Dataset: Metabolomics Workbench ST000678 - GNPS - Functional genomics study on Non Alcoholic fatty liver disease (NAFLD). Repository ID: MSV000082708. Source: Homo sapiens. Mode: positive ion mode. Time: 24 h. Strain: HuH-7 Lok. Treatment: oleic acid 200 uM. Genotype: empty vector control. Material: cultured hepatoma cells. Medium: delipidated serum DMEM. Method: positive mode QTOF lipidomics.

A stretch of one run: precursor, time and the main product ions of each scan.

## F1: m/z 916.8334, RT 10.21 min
(916.8235,100)
(88.1134,26)
(603.5350,19)
(899.7682,10)
(617.5092,9)
(605.5402,5)
(616.4995,4)
(604.5360,2)
(881.7554,2)
(577.5245,2)
(757.6372,1)
(913.8893,1)
(615.4955,1)

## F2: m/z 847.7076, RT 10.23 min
(578.5208,100)
(548.4751,69)
(577.5180,68)
(574.4908,48)
(547.4714,47)
(576.5062,46)
(604.5378,46)
(550.4911,39)
(573.4881,27)
(575.5031,25)
(549.4874,22)
(603.5354,20)
(830.7323,17)
(602.5230,16)
(524.4757,16)
(523.4731,10)
(601.5170,6)
(339.2899,5)

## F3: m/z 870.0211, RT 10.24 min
(547.4720,100)
(601.5322,69)
(603.5365,52)
(601.5023,29)
(233.1906,29)
(571.4688,27)
(853.7332,24)
(573.4796,17)
(597.4794,17)
(599.4996,14)
(313.2723,12)
(339.2839,12)
(573.5070,7)
(524.4672,7)
(265.2546,6)
(571.4837,6)
(549.4815,5)
(289.2513,5)

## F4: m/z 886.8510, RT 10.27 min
(587.5026,100)
(589.5191,58)
(601.5181,53)
(615.5339,42)
(575.5024,38)
(869.7569,31)
(603.5327,21)
(561.4866,19)
(563.5002,9)
(627.5314,8)
(629.5483,6)
(851.7474,5)
(339.2878,5)
(599.5045,4)
(604.6021,3)
(617.5413,3)
(868.8431,3)
(535.4707,3)

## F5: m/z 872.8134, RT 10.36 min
(603.5338,100)
(573.4865,60)
(549.4868,27)
(601.5181,15)
(575.5026,15)
(855.7418,10)
(599.5016,9)
(547.4695,6)
(577.5153,5)
(339.2886,4)
(627.5334,3)
(551.5026,3)
(313.2733,2)
(837.7313,2)

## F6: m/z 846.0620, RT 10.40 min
(577.5214,100)
(563.5035,99)
(575.5012,60)
(603.5331,54)
(547.4710,43)
(591.5356,28)
(545.4530,25)
(576.5063,20)
(573.4798,15)
(549.4986,10)
(547.5002,10)
(827.7341,10)
(574.4757,8)
(843.0578,8)
(601.5286,7)
(573.4943,6)
(591.5095,6)
(576.5330,5)

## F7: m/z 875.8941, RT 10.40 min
(576.5045,100)
(604.5353,88)
(575.5007,77)
(603.5319,60)
(578.5184,40)
(858.7611,38)
(602.5215,32)
(577.5161,31)
(550.4906,22)
(601.5182,19)
(630.5535,15)
(549.4874,14)
(339.2893,12)
(340.2934,8)
(872.9935,7)
(265.2524,6)
(629.5505,5)
(840.7536,5)

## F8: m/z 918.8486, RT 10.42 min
(613.8911,100)
(614.8954,40)
(612.8846,9)
(88.1127,6)
(615.8972,2)

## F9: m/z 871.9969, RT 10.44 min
(603.5394,100)
(589.5075,62)
(573.4777,40)
(563.4996,35)
(602.5309,27)
(549.4803,22)
(589.5256,19)
(548.5049,18)
(537.4904,18)
(577.5005,17)
(575.5182,16)
(629.5611,15)
(601.5313,15)
(591.5582,15)
(577.5343,14)
(573.5150,12)
(537.4734,11)
(549.5059,10)

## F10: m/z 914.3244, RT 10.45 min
(914.3315,100)
(610.8752,30)
(609.8665,27)
(611.8778,24)
(604.5402,17)
(590.5203,16)
(612.8884,12)
(614.5231,11)
(589.5219,9)
(603.5364,8)
(613.8912,5)
(591.5292,5)
(613.5209,5)
(896.7864,5)
(632.6332,4)
(628.5400,4)
(605.5436,4)
(615.5266,4)

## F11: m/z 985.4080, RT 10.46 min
(102.1284,100)
(985.4139,57)
(103.1328,7)
(88.1142,7)
(103.0879,5)
(590.5164,5)
(60.0832,3)
(433.0931,3)

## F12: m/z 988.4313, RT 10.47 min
(988.4295,100)
(906.7622,62)
(88.1123,11)
(643.5632,10)
(971.7938,7)
(637.5168,5)
(905.7323,4)
(643.5883,4)
(930.7413,3)
(971.8430,3)
(905.7726,3)
(651.5314,3)
(689.5609,2)
(689.5912,2)
(639.5086,2)
(665.5340,2)
(102.1284,2)
(641.5637,2)

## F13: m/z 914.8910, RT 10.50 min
(615.5334,100)
(603.5339,57)
(589.5184,29)
(897.7908,25)
(629.5490,23)
(617.5480,9)
(632.6320,8)
(601.5203,7)
(563.5020,5)
(591.5322,5)
(627.5300,5)
(896.8743,5)
(879.7782,4)
(643.5635,4)
(339.2894,4)
(655.5620,4)
(650.6447,2)
(575.5037,2)

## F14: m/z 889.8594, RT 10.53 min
(590.5228,100)
(604.5389,65)
(589.5200,56)
(603.5358,32)
(592.5394,18)
(872.7784,17)
(564.5086,16)
(616.5399,13)
(630.5522,12)
(602.5259,12)
(578.5198,11)
(591.5345,10)
(563.5020,9)
(618.5535,7)
(577.5183,6)
(601.5184,5)
(615.5364,5)
(629.5527,5)

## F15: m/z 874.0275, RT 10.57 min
(574.4877,100)
(603.5336,89)
(577.5151,68)
(575.5175,62)
(604.5466,55)
(604.5200,47)
(573.4937,38)
(550.4792,37)
(603.5611,22)
(575.4824,16)
(573.4611,11)
(271.2393,7)
(601.5027,6)
(311.2422,4)

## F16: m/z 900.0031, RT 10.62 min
(601.5181,100)
(603.5346,77)
(577.5225,71)
(627.5297,26)
(883.7659,25)
(576.5140,20)
(599.5046,17)
(600.5054,16)
(575.4960,13)
(629.5670,12)
(602.5313,11)
(629.5298,10)
(882.7510,10)
(631.5620,10)
(574.4905,9)
(575.5163,9)
(289.2580,8)
(628.5410,8)

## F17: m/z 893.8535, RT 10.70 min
(593.5403,100)
(594.5421,78)
(592.5359,53)
(605.5383,50)
(606.5447,43)
(604.5344,28)
(591.5269,16)
(876.8004,8)
(579.5245,7)
(619.5586,7)
(620.5543,6)
(603.5331,5)
(565.5101,5)
(566.5123,4)
(578.5242,4)
(580.5304,4)
(633.5696,3)
(618.5536,3)

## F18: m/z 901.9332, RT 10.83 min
(603.5302,100)
(602.5185,90)
(604.5366,72)
(601.5186,40)
(577.5185,32)
(578.5259,30)
(884.7619,12)
(629.5510,10)
(628.5280,9)
(339.2934,8)
(630.5457,8)
(579.5438,8)
(575.5047,7)
(605.5464,7)
(576.5021,7)
(632.5786,6)
(884.7952,6)
(605.5676,5)

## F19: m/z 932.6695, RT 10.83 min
(632.5668,100)
(633.5697,92)
(604.5360,74)
(605.5388,67)
(631.5631,52)
(603.5333,36)
(915.8273,27)
(607.5559,8)
(606.5530,8)
(659.5864,6)
(630.5533,6)
(578.5200,5)
(658.5837,5)
(579.5233,4)
(929.8703,4)
(577.5123,4)
(265.2516,3)
(897.8116,3)

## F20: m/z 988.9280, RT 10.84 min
(988.9217,100)
(102.1286,15)
(88.1138,5)
(985.8293,1)
(74.0978,1)
(985.7532,1)

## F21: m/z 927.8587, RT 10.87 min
(604.5369,100)
(603.5308,54)
(628.5396,51)
(910.7949,24)
(627.5345,24)
(339.2857,8)
(630.5511,7)
(289.2497,7)
(340.2912,6)
(629.5490,6)
(602.5197,5)
(290.2591,4)
(892.7812,4)
(601.5281,4)
(576.5050,3)
(271.2435,3)
(656.5652,3)
(575.4991,3)

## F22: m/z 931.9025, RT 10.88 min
(632.5675,100)
(604.5373,70)
(631.5647,68)
(603.5338,49)
(606.5524,44)
(630.5533,38)
(914.8245,28)
(605.5501,27)
(629.5507,20)
(658.5842,16)
(578.5222,9)
(657.5820,7)
(660.5994,6)
(634.5872,6)
(577.5174,6)
(928.8698,5)
(576.5080,4)
(896.8147,4)

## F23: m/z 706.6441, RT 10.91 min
(369.3508,100)
(383.3660,65)
(706.6514,63)
(689.6154,11)
(301.2922,10)
(184.0738,7)
(381.3477,7)
(287.2739,5)
(189.1649,5)
(307.2606,5)
(313.2908,4)
(689.6384,4)
(175.1465,4)
(671.3959,4)
(147.1172,3)
(247.2356,3)
(149.1333,3)
(163.1544,2)

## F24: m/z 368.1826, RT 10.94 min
(88.1139,100)
(89.1175,68)
(161.1325,8)
(102.1237,8)
(150.1292,7)
(351.2266,6)
(217.1996,5)
(138.1355,4)
(116.1385,3)

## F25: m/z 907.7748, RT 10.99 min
(606.5535,100)
(634.5849,70)
(608.5684,62)
(605.5495,56)
(607.5652,34)
(633.5814,33)
(580.5378,32)
(578.5222,30)
(579.5347,19)
(577.5189,18)
(552.5067,14)
(551.5025,9)
(890.8167,6)
(662.6145,5)
(904.9470,3)
(524.4741,2)

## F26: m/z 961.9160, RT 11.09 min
(662.6063,100)
(661.6009,91)
(660.5977,62)
(605.5399,53)
(606.5452,41)
(633.5723,35)
(604.5333,32)
(944.8630,26)
(659.5960,25)
(634.5757,24)
(632.5715,23)
(635.5881,16)
(631.5595,15)
(636.5898,15)
(603.5333,12)
(689.6347,12)
(690.6419,12)
(688.6255,11)

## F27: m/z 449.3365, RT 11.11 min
(449.3392,100)
(59.0636,59)
(88.1120,3)
(171.1457,1)

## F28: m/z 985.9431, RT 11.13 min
(686.6166,100)
(968.8724,59)
(660.6009,56)
(688.6314,52)
(685.6142,47)
(630.5543,43)
(659.5981,30)
(602.5213,27)
(629.5496,25)
(687.6281,24)
(634.5850,23)
(658.5872,21)
(604.5368,19)
(601.5186,18)
(684.6011,15)
(657.5800,14)
(632.5674,13)
(603.5342,12)

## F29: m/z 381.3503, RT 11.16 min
(381.3505,100)
(102.1282,80)
(103.1309,38)
(299.2746,16)
(311.2750,9)
(191.1812,7)
(229.1915,5)
(189.1642,4)
(257.2293,4)
(161.1296,4)
(95.0875,3)
(60.0842,3)
(109.1027,3)
(135.1178,3)
(149.1309,3)
(297.2531,3)
(150.0278,3)
(175.1454,3)

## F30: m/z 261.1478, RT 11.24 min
(98.9782,100)
(99.9860,37)
(201.0688,26)
(158.9936,18)
(142.0295,11)
(99.9765,9)
(88.1120,9)

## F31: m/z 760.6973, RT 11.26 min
(184.0725,100)
(369.3513,85)
(760.6931,51)
(383.3681,49)
(743.6817,14)
(381.3503,8)
(301.2906,6)
(743.6452,4)
(161.1292,3)
(149.1342,3)
(287.2717,3)

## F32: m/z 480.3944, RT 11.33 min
(480.3980,100)
(88.1133,60)
(89.1147,25)
(167.9937,14)
(462.2503,11)
(462.2694,11)
(223.0592,3)
(372.9759,3)
(463.4083,3)
(90.1234,2)
(462.2365,2)
(90.1182,2)
(463.3878,1)
(281.0536,1)
(445.3661,1)

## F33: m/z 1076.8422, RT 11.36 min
(1076.8539,100)
(1018.8903,35)
(991.8650,35)
(999.8010,7)
(1029.8533,6)
(1059.9360,6)
(1041.8964,3)
(713.6399,3)
(777.6703,3)
(701.6682,2)
(994.8623,2)
(699.6188,2)
(1059.8918,2)
(1029.8041,2)
(994.9057,2)
(751.6746,1)
(687.6422,1)
(715.6668,1)

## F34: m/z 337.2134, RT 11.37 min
(59.0629,100)
(337.2132,72)

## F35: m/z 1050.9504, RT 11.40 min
(1050.9402,100)
(1043.9033,13)
(715.6516,8)
(992.8713,8)
(1033.9326,6)
(751.6769,5)
(727.6481,5)
(687.6255,4)
(965.8477,3)
(965.8760,3)
(1043.8582,2)
(999.8297,2)
(701.6276,2)
(655.5552,1)
(675.6148,1)
(639.5105,1)
(727.6821,1)
(739.6506,1)

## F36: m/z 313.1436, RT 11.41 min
(149.0224,100)
(313.1443,60)
(91.0549,60)
(205.0908,30)
(269.0421,9)
(281.2483,5)
(170.1122,4)
(205.0782,4)
(185.1123,3)
(212.1303,2)

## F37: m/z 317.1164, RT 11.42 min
(317.1121,100)
(88.1139,8)
(256.9618,3)
(102.1227,3)
(234.1960,2)
(137.1355,1)

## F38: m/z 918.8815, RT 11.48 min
(918.8751,100)
(619.5983,94)
(647.6341,39)
(603.5289,16)
(645.6234,15)
(901.8571,13)
(575.5002,9)
(619.5350,7)
(593.5787,6)
(883.7870,4)
(621.6213,4)
(591.5403,3)
(601.5219,3)
(618.5593,2)
(901.7758,2)

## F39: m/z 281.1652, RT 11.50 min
(151.0282,100)
(150.0264,78)
(149.0228,56)
(281.1664,26)
(207.0915,17)
(206.0892,8)
(121.0283,4)
(205.0873,3)
(122.0318,3)
(123.0317,2)

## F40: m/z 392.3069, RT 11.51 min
(149.0230,100)
(150.0263,51)
(167.0338,13)
(280.1628,9)
(168.0360,7)
(279.1584,5)
(71.0871,3)
(113.1322,2)
(262.1534,2)
(57.0719,2)

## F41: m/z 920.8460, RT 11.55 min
(920.8441,100)
(621.5592,97)
(649.5889,38)
(623.5760,6)
(369.3547,4)
(367.3376,3)
(647.5753,2)

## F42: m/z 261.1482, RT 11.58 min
(98.9739,100)
(201.0659,61)
(159.0295,36)
(158.9965,27)
(142.0336,26)
(160.0108,22)
(226.1116,19)
(203.0238,18)
(160.0408,16)
(145.0444,16)
(244.1391,13)
(99.9799,13)
(88.1106,12)
(124.0231,10)
(119.0304,9)
(219.0759,6)
(139.9964,5)

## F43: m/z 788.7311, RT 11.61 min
(184.0722,100)
(383.3640,45)
(369.3517,37)
(603.5367,15)
(185.0740,11)
(771.7037,11)
(647.5062,10)
(745.4874,7)

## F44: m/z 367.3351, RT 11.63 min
(88.1124,100)
(89.1154,32)
(367.3344,20)
(322.3105,2)

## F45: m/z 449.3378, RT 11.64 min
(449.3424,100)
(59.0627,41)
(388.9973,3)
(119.0266,1)
(59.0887,1)

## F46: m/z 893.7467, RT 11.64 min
(893.7534,100)
(858.7024,13)
(828.6607,8)
(833.6443,5)
(808.6033,4)
(576.3671,3)
(594.5367,3)
(551.5123,3)
(594.5743,3)
(466.2869,3)
(808.5649,3)
(833.6790,2)
(593.5621,2)
(591.5213,2)
(846.6722,1)
(648.5951,1)
(611.5167,1)
(606.5298,1)

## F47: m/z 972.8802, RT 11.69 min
(972.8783,100)
(673.5924,85)
(649.5891,21)
(647.5790,2)
(365.3219,2)
(955.8575,2)

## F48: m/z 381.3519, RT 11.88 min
(102.1278,100)
(381.3507,57)
(103.1302,44)
(299.2725,12)
(217.1938,6)
(311.2732,5)
(229.1912,4)
(203.1790,3)
(191.1787,3)
(189.1607,3)
(60.0828,3)
(147.1146,3)
(163.1452,2)
(157.1120,2)
(161.1256,2)

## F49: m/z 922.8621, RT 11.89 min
(922.8603,100)
(623.5747,93)
(649.5909,48)
(367.3362,3)
(621.5643,2)
(369.3520,2)
(473.4294,2)

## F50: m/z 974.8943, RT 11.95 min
(974.8880,100)
(675.6042,48)
(649.5931,25)
(623.5752,6)
(647.5768,5)
(369.3511,3)
(957.8647,2)
(701.6140,1)
(651.6064,1)
(365.3190,1)

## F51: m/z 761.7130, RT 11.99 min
(761.7178,100)
(184.0729,37)
(369.3536,11)
(367.3374,9)
(185.0756,6)
(473.4414,5)
(485.4218,2)

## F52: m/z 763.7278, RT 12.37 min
(763.7332,100)
(369.3532,25)
(395.3911,4)
(475.4571,2)
(651.5997,1)
(623.5745,1)
(184.0737,1)
(203.1778,1)
(287.2741,1)
(609.5769,1)
(301.2878,1)
(555.5114,1)
(637.5810,1)
(273.2607,1)
(161.1328,1)
(609.5487,1)
(259.2380,1)
(727.4946,1)

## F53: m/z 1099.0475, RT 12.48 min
(1099.0380,100)
(687.6297,15)
(715.6589,15)
(799.7560,13)
(1082.0106,2)
(743.6904,2)
(659.5967,2)
(771.7223,2)
(689.6409,1)
(713.6378,1)
(717.6793,1)
